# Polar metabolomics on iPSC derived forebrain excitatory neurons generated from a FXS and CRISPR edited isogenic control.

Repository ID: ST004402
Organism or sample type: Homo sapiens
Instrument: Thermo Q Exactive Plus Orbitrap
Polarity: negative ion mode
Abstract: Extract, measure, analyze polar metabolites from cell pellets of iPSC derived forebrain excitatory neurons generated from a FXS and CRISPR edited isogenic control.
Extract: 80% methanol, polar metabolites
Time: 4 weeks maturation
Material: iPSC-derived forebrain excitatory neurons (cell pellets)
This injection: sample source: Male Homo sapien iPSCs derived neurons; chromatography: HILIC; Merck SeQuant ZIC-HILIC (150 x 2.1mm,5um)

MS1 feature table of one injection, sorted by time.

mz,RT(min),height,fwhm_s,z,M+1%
110.035,14.15,1.7e5,30,-,-
177.077,14.15,1.5e5,54,-,-
135.055,14.15,1.1e5,30,-,-
117.020,14.15,9.4e4,6,-,-
139.050,14.15,8.3e4,32,-,-
225.089,14.15,8.0e4,26,1,5
212.094,14.15,7.8e4,20,-,-
119.060,14.15,7.5e4,38,-,-
134.071,14.15,7.3e4,20,-,-
151.050,14.15,6.9e4,46,-,-
146.054,14.15,6.5e4,36,-,-
98.035,14.15,6.3e4,25,-,-
185.046,14.15,5.9e4,30,-,-
170.046,14.15,5.7e4,17,-,-
104.024,14.15,5.7e4,17,-,-
127.050,14.15,5.5e4,22,-,-
137.046,14.15,5.3e4,19,-,-
180.077,14.15,5.1e4,15,-,-
118.003,14.15,5.1e4,20,-,-
230.105,14.15,5.1e4,20,-,-
232.084,14.15,5.0e4,22,-,-
219.088,14.15,4.0e4,20,-,-
97.003,14.15,3.7e4,15,-,-
71.012,14.15,3.6e4,90,-,-
84.019,14.15,3.5e4,7,-,-
239.068,14.15,3.5e4,22,-,-
165.041,14.17,4.0e4,30,-,-
149.054,14.17,3.2e4,17,-,-
251.105,14.19,3.2e4,29,-,-
116.906,14.24,1.6e5,36,-,-
104.034,14.24,3.3e4,19,-,-
243.100,14.29,4.4e4,29,-,-
173.046,14.32,1.9e5,30,-,-
147.030,14.32,8.9e4,9,-,-
117.020,14.32,8.2e4,10,-,-
178.061,14.32,8.0e4,12,-,-
161.082,14.32,7.7e4,30,-,-
155.035,14.32,6.8e4,9,-,-
177.041,14.32,6.0e4,51,-,-
143.035,14.32,5.9e4,26,-,-
134.071,14.32,5.8e4,12,-,-
135.019,14.32,5.3e4,10,-,-
188.093,14.32,3.9e4,6,-,-
79.029,14.32,3.8e4,30,-,-
149.054,14.32,3.4e4,12,-,-
141.030,14.32,3.3e4,10,-,-
201.089,14.32,3.3e4,6,-,-
140.071,14.32,3.1e4,41,-,-
146.071,14.34,1.5e5,54,-,-
228.089,14.34,1.2e5,6,1,16
200.057,14.34,9.2e4,9,-,-
164.082,14.34,7.0e4,32,-,-
226.073,14.34,6.7e4,6,-,-
241.084,14.34,6.6e4,7,-,-
237.089,14.34,6.6e4,29,-,-
151.062,14.34,6.3e4,7,-,-
217.073,14.34,6.2e4,28,-,-
223.073,14.34,4.9e4,16,-,-
239.105,14.34,4.6e4,19,-,-
230.068,14.34,4.5e4,7,-,-
224.094,14.34,4.2e4,6,-,-
215.068,14.34,4.1e4,6,-,-
181.051,14.34,3.8e4,6,-,-
112.050,14.34,3.4e4,71,-,-
231.089,14.34,3.1e4,16,-,-
136.051,14.39,1.9e5,16,-,-
87.044,14.41,2.1e5,9,-,-
74.992,14.41,1.3e5,15,-,-
94.992,14.41,1.2e5,115,-,-
152.001,14.41,4.2e4,20,-,-
163.039,14.46,3.1e4,35,-,-
74.992,14.48,1.3e5,6,-,-
200.057,14.51,3.5e4,10,-,-
114.933,14.58,2.4e5,45,-,-
131.035,14.58,1.7e5,7,-,-
75.007,14.58,1.4e5,12,-,-
84.942,14.58,1.1e5,16,-,-
74.992,14.61,1.5e5,15,-,-
94.992,14.65,1.4e5,10,-,-
117.074,14.65,3.7e4,55,-,-
225.089,14.68,4.5e4,4,-,-
151.039,14.68,3.9e4,30,-,-
198.936,14.68,3.8e4,25,-,-
117.018,14.73,6.2e4,23,-,-
196.910,14.73,3.5e4,71,-,-
213.186,14.75,3.7e4,44,-,-
200.173,14.75,3.5e4,128,-,-
71.012,14.75,3.2e4,29,-,-
117.019,14.78,1.1e5,4,-,-
119.035,14.78,4.1e4,7,-,-
128.071,14.78,3.2e4,32,-,-
185.118,14.78,3.1e4,26,-,-
116.932,14.80,3.3e4,12,-,-
112.050,14.82,3.5e4,20,-,-
117.020,14.85,1.1e5,6,-,-
162.078,14.85,1.0e5,10,-,-
224.094,14.85,6.0e4,9,-,-
146.046,14.85,4.8e4,15,-,-
119.035,14.85,4.4e4,12,-,-
188.046,14.85,4.0e4,7,-,-
215.057,14.85,3.9e4,9,-,-
136.014,14.85,3.9e4,9,-,-
207.088,14.85,3.7e4,10,-,-
158.054,14.85,3.7e4,10,-,-
163.050,14.85,3.5e4,12,-,-
119.043,14.85,3.4e4,9,-,-
206.068,14.85,3.4e4,7,-,-
145.040,14.85,3.2e4,13,-,-
182.046,14.87,5.8e4,45,-,-
215.068,14.87,4.1e4,9,-,-
188.954,14.87,3.7e4,80,-,-
201.089,14.87,3.6e4,15,-,-
176.065,14.87,3.4e4,7,-,-
75.007,14.92,1.4e5,20,-,-
134.071,14.92,9.4e4,16,-,-
117.019,14.94,1.2e5,6,-,-
94.040,14.94,6.2e4,10,-,-
100.003,14.94,6.2e4,19,-,-
97.003,14.94,4.8e4,15,-,-
168.041,14.94,4.2e4,12,-,-
127.014,14.94,4.0e4,25,-,-
117.054,14.97,3.8e4,74,-,-
199.133,14.99,3.4e4,55,-,-
117.019,15.02,1.0e5,6,-,-
87.044,15.04,2.3e5,49,-,-
74.992,15.04,1.4e5,32,-,-
164.057,15.04,3.4e4,6,-,-
159.893,15.07,3.7e4,83,-,-
72.992,15.07,3.3e4,6,-,-
207.088,15.09,4.9e4,10,-,-
229.073,15.09,4.3e4,13,-,-
242.068,15.09,4.0e4,3,-,-
116.923,15.09,4.0e4,36,-,-
122.071,15.09,3.9e4,9,-,-
190.081,15.09,3.9e4,9,-,-
235.074,15.09,3.4e4,9,-,-
295.095,15.09,3.3e4,4,-,-
280.096,15.09,3.1e4,4,-,-
206.068,15.11,3.6e4,23,-,-
217.084,15.11,3.6e4,26,-,-
160.070,15.11,3.3e4,20,-,-
163.039,15.11,3.2e4,23,-,-
194.056,15.14,4.6e4,26,-,-
112.050,15.14,3.9e4,15,-,-
128.071,15.14,3.7e4,42,-,-
95.060,15.14,3.7e4,33,-,-
131.060,15.14,3.6e4,9,-,-
121.059,15.14,3.5e4,6,-,-
163.050,15.16,4.3e4,10,-,-
188.082,15.19,3.6e4,6,-,-
117.074,15.19,3.5e4,7,-,-
196.894,15.19,3.1e4,22,-,-
103.039,15.21,4.3e4,155,-,-
117.020,15.28,1.6e5,22,-,-
189.041,15.28,6.0e4,23,-,-
72.992,15.28,4.0e4,12,-,-
192.088,15.28,3.7e4,7,-,-
108.032,15.28,3.7e4,29,-,-
164.057,15.28,3.4e4,13,-,-
216.052,15.28,3.2e4,9,-,-
93.044,15.28,3.1e4,7,-,-
228.089,15.31,1.5e5,7,-,-
255.100,15.31,9.8e4,4,-,-
240.089,15.31,7.8e4,4,1,4
242.105,15.31,7.0e4,17,-,-
267.100,15.31,6.4e4,3,-,-
107.037,15.31,5.8e4,10,-,-
220.084,15.31,5.1e4,16,-,-
227.105,15.31,4.8e4,7,-,-
231.088,15.31,4.5e4,6,-,-
218.104,15.31,4.5e4,7,-,-
153.066,15.31,4.4e4,17,-,-
257.079,15.31,4.1e4,4,-,-
296.127,15.31,4.0e4,4,-,-
235.074,15.31,4.0e4,4,-,-
254.105,15.31,3.9e4,6,-,-
231.100,15.31,3.9e4,4,-,-
176.065,15.31,3.6e4,16,-,-
211.097,15.31,3.3e4,10,-,-
221.068,15.31,3.3e4,17,-,-
249.089,15.31,3.3e4,12,-,-
110.071,15.31,3.2e4,7,-,-
226.109,15.31,3.2e4,10,-,-
200.173,15.33,4.1e4,32,-,-
160.892,15.33,3.5e4,49,-,-
170.996,15.36,4.0e4,19,-,-
151.039,15.36,3.2e4,35,-,-
187.073,15.38,4.8e4,42,-,-
116.923,15.38,4.1e4,9,-,-
248.079,15.38,3.1e4,9,-,-
141.091,15.43,3.2e4,6,-,-
156.041,15.45,3.2e4,9,-,-
116.932,15.48,4.2e4,25,-,-
144.066,15.50,3.5e4,12,-,-
141.029,15.53,4.2e4,48,-,-
116.923,15.53,4.1e4,33,-,-
122.054,15.53,3.8e4,12,-,-
192.041,15.53,3.2e4,6,-,-
117.020,15.55,1.3e5,9,-,-
216.853,15.55,6.5e4,118,-,-
199.133,15.57,4.0e4,48,-,-
185.118,15.60,3.9e4,42,-,-
94.037,15.60,3.7e4,25,-,-
94.003,15.62,2.3e5,15,-,-
117.020,15.62,2.3e5,9,-,-
146.071,15.62,2.2e5,45,-,-
150.030,15.62,2.2e5,30,-,-
173.082,15.62,2.2e5,60,-,-
158.046,15.62,2.1e5,33,-,-
123.019,15.62,2.1e5,44,-,-
166.061,15.62,1.9e5,64,-,-
138.066,15.62,1.9e5,64,-,-
147.030,15.62,1.8e5,15,-,-
135.030,15.62,1.8e5,38,-,-
210.078,15.62,1.8e5,32,-,-
82.945,15.62,1.7e5,187,-,-
178.061,15.62,1.7e5,38,-,-
138.030,15.62,1.7e5,42,-,-
205.073,15.62,1.6e5,73,-,-
151.050,15.62,1.5e5,16,-,-
183.067,15.62,1.5e5,29,-,-
176.046,15.62,1.5e5,17,-,-
185.082,15.62,1.5e5,29,-,-
158.035,15.62,1.4e5,16,-,-
137.046,15.62,1.4e5,15,-,-
161.082,15.62,1.3e5,64,-,-
213.089,15.62,1.3e5,60,-,-
135.067,15.62,1.2e5,32,-,-
199.062,15.62,1.2e5,19,-,-
176.057,15.62,1.2e5,12,-,-
156.056,15.62,1.2e5,30,-,-
177.041,15.62,1.2e5,16,-,-
212.094,15.62,1.2e5,33,-,-
185.046,15.62,1.2e5,16,-,-
217.073,15.62,1.1e5,29,-,-
229.084,15.62,1.1e5,10,-,-
165.077,15.62,1.1e5,16,-,-
243.100,15.62,1.0e5,9,-,-
79.029,15.62,9.8e4,16,-,-
230.104,15.62,8.8e4,11,-,-
100.003,15.62,8.6e4,28,-,-
244.084,15.62,8.5e4,9,-,-
119.035,15.62,8.5e4,15,-,-
212.057,15.62,8.5e4,25,-,-
126.030,15.62,8.4e4,20,-,-
118.003,15.62,8.4e4,22,-,-
230.068,15.62,8.1e4,8,-,-
199.073,15.62,7.9e4,41,-,-
189.041,15.62,7.8e4,30,-,-
182.046,15.62,7.7e4,12,-,-
76.003,15.62,7.6e4,36,-,-
84.019,15.62,7.4e4,64,-,-
115.029,15.62,7.3e4,19,-,-
201.089,15.62,7.2e4,10,-,-
144.019,15.62,6.7e4,30,-,-
174.041,15.62,5.8e4,32,-,-
187.073,15.62,5.8e4,16,-,-
123.066,15.62,5.8e4,7,-,-
231.100,15.62,5.4e4,8,-,-
116.034,15.62,5.4e4,105,-,-
204.052,15.62,5.4e4,7,-,-
229.073,15.62,5.1e4,25,-,-
174.030,15.62,5.1e4,12,-,-
218.104,15.62,5.1e4,15,-,-
127.014,15.62,5.0e4,16,-,-
256.084,15.62,5.0e4,6,-,-
259.095,15.62,4.9e4,4,-,-
216.052,15.62,4.8e4,12,-,-
227.105,15.62,4.6e4,8,-,-
122.966,15.62,4.3e4,109,-,-
156.041,15.62,4.2e4,7,-,-
96.044,15.62,4.0e4,12,-,-
170.071,15.62,3.9e4,9,-,-
221.068,15.62,3.8e4,25,-,-
257.079,15.62,3.7e4,10,-,-
235.074,15.62,3.6e4,7,-,-
268.095,15.62,3.6e4,9,-,-
265.085,15.62,3.5e4,4,-,-
266.116,15.62,3.5e4,9,-,-
117.074,15.62,3.5e4,20,-,-
112.003,15.62,3.5e4,6,-,-
269.079,15.62,3.2e4,7,-,-
134.071,15.65,1.4e5,55,-,-
168.041,15.65,6.1e4,22,-,-
153.066,15.65,3.4e4,22,-,-
190.073,15.67,2.0e5,35,-,-
174.078,15.67,1.2e5,16,-,-
89.013,15.67,1.2e5,19,-,-
104.024,15.67,1.1e5,25,-,-
143.035,15.67,1.0e5,42,-,-
241.084,15.67,1.0e5,10,-,-
119.060,15.67,1.0e5,76,-,-
151.061,15.67,9.9e4,33,-,-
203.093,15.67,9.1e4,16,-,-
148.062,15.67,8.9e4,29,-,-
142.040,15.67,8.9e4,16,-,-
170.046,15.67,7.6e4,44,-,-
217.084,15.67,6.0e4,9,-,-
215.093,15.67,5.9e4,17,-,-
215.057,15.67,5.7e4,15,-,-
137.054,15.67,5.1e4,33,-,-
206.068,15.67,4.7e4,33,-,-
239.068,15.67,4.6e4,10,-,-
197.057,15.67,4.4e4,15,-,-
187.098,15.67,4.4e4,7,-,-
93.044,15.67,4.3e4,13,-,-
234.099,15.67,4.0e4,13,-,-
106.048,15.67,4.0e4,16,-,-
167.045,15.67,3.7e4,17,-,-
227.093,15.67,3.6e4,9,-,-
207.052,15.67,3.6e4,6,-,-
135.894,15.67,3.5e4,22,-,-
233.068,15.67,3.3e4,9,-,-
188.057,15.70,1.7e5,61,-,-
135.055,15.70,1.6e5,36,-,-
160.062,15.70,1.3e5,64,-,-
169.051,15.70,1.1e5,10,-,-
164.082,15.70,1.1e5,45,-,-
96.055,15.70,9.6e4,65,-,-
158.071,15.70,9.2e4,45,-,-
180.077,15.70,6.6e4,28,-,-
109.003,15.70,5.4e4,9,-,-
122.071,15.70,5.4e4,17,-,-
178.073,15.70,5.4e4,22,-,-
186.067,15.70,5.2e4,15,-,-
172.070,15.70,4.8e4,61,-,-
194.056,15.70,4.7e4,12,-,-
215.068,15.70,4.7e4,16,-,-
165.066,15.70,4.2e4,6,-,-
197.083,15.70,4.2e4,15,-,-
188.082,15.70,4.1e4,9,-,-
84.027,15.70,4.0e4,19,-,-
149.082,15.70,3.9e4,12,-,-
195.067,15.70,3.7e4,7,-,-
190.081,15.70,3.3e4,7,-,-
209.067,15.70,3.1e4,10,-,-
72.008,15.79,4.1e4,60,-,-
165.030,15.79,3.2e4,6,-,-
198.078,15.82,2.2e5,80,-,-
140.045,15.82,1.4e5,42,-,-
162.030,15.82,1.0e5,33,-,-
98.035,15.82,9.9e4,22,-,-
132.039,15.82,7.2e4,15,-,-
94.040,15.82,6.8e4,52,-,-
155.045,15.82,6.1e4,41,-,-
194.056,15.82,5.0e4,12,-,-
218.104,15.82,4.8e4,10,-,-
168.077,15.82,4.6e4,19,-,-
158.054,15.82,4.6e4,17,-,-
109.003,15.82,4.2e4,15,-,-
186.041,15.82,3.8e4,9,-,-
122.071,15.82,3.7e4,12,-,-
112.003,15.82,3.4e4,15,-,-
204.052,15.82,3.3e4,12,-,-
116.024,15.84,2.3e5,65,-,-
216.089,15.84,2.2e5,41,-,-
214.073,15.84,2.1e5,36,-,-
201.078,15.84,2.0e5,35,-,-
184.062,15.84,1.9e5,13,-,-
120.019,15.84,1.9e5,35,-,-
191.057,15.84,1.8e5,29,-,-
117.020,15.84,1.8e5,10,-,-
108.038,15.84,1.5e5,36,-,-
196.062,15.84,1.4e5,32,-,-
200.057,15.84,1.4e5,13,-,-
174.066,15.84,1.4e5,19,-,-
172.051,15.84,1.3e5,12,-,-
200.093,15.84,1.3e5,64,-,-
135.019,15.84,1.2e5,17,-,-
159.030,15.84,1.2e5,15,-,-
225.089,15.84,1.2e5,12,-,-
132.019,15.84,1.2e5,15,-,-
211.073,15.84,1.1e5,13,-,-
203.057,15.84,1.1e5,19,-,-
191.093,15.84,1.1e5,13,-,-
149.035,15.84,1.0e5,19,-,-
170.046,15.84,9.6e4,13,-,-
199.073,15.84,9.6e4,12,-,-
226.073,15.84,9.4e4,8,1,4
155.035,15.84,9.2e4,28,-,-
232.084,15.84,9.1e4,8,-,-
218.068,15.84,9.0e4,30,-,-
190.061,15.84,9.0e4,30,-,-
243.100,15.84,9.0e4,12,-,-
97.003,15.84,8.9e4,32,-,-
123.030,15.84,8.5e4,17,-,-
176.082,15.84,8.3e4,10,-,-
237.089,15.84,8.3e4,25,1,6
146.046,15.84,8.2e4,19,-,-
219.088,15.84,8.0e4,15,-,-
230.104,15.84,7.9e4,13,-,-
188.093,15.84,7.7e4,13,-,-
240.089,15.84,7.6e4,13,1,4
115.014,15.84,7.6e4,17,-,-
117.045,15.84,7.3e4,12,-,-
220.084,15.84,7.1e4,6,-,-
207.088,15.84,6.7e4,32,-,-
239.105,15.84,6.7e4,13,-,-
215.068,15.84,6.6e4,7,-,-
231.088,15.84,6.3e4,3,-,-
